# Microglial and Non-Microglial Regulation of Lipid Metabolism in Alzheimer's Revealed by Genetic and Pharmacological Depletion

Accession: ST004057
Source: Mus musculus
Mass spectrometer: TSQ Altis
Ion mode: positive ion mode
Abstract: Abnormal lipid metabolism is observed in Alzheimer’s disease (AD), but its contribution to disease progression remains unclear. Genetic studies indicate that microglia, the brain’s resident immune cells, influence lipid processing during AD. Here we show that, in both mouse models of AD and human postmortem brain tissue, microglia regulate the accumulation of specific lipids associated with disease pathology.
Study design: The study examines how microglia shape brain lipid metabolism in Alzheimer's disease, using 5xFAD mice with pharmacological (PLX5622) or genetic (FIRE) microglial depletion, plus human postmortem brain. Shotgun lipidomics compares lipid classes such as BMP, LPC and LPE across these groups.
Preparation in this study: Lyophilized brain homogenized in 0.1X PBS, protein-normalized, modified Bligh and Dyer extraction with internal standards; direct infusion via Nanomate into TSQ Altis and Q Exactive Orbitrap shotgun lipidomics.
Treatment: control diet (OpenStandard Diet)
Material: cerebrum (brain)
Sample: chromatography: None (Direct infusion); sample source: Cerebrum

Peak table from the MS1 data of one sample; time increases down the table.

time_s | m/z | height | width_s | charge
4 | 630.0 | 5.8e4 | 4 | -
4 | 741.5 | 4.9e4 | 8 | -
5 | 579.8 | 6.9e4 | 5 | -
6 | 570.0 | 4.2e5 | 13 | -
6 | 644.5 | 5.6e4 | 5 | -
6 | 776.9 | 5.6e4 | 5 | -
7 | 524.7 | 1.2e5 | 7 | -
7 | 742.7 | 4.9e4 | 10 | -
7 | 573.3 | 3.0e5 | 4 | -
7 | 555.6 | 7.9e4 | 7 | -
7 | 712.9 | 3.9e4 | 6 | -
8 | 614.7 | 4.3e5 | 8 | -
8 | 599.4 | 3.7e5 | 5 | -
8 | 510.1 | 1.0e5 | 10 | -
8 | 678.7 | 6.1e4 | 9 | -
8 | 740.0 | 4.8e4 | 5 | -
8 | 801.0 | 4.1e4 | 7 | -
9 | 491.5 | 1.2e5 | 10 | -
9 | 749.9 | 4.4e4 | 4 | -
10 | 777.9 | 4.5e4 | 4 | -
10 | 627.7 | 2.1e6 | 7 | -
10 | 549.6 | 1.6e5 | 10 | -
10 | 702.4 | 6.7e4 | 9 | -
11 | 746.5 | 5.7e4 | 7 | -
12 | 820.7 | 4.4e4 | 5 | -
13 | 745.0 | 5.3e4 | 12 | -
13 | 845.1 | 4.7e4 | 5 | -
15 | 721.6 | 5.3e4 | 4 | -
16 | 667.9 | 9.0e4 | 9 | -
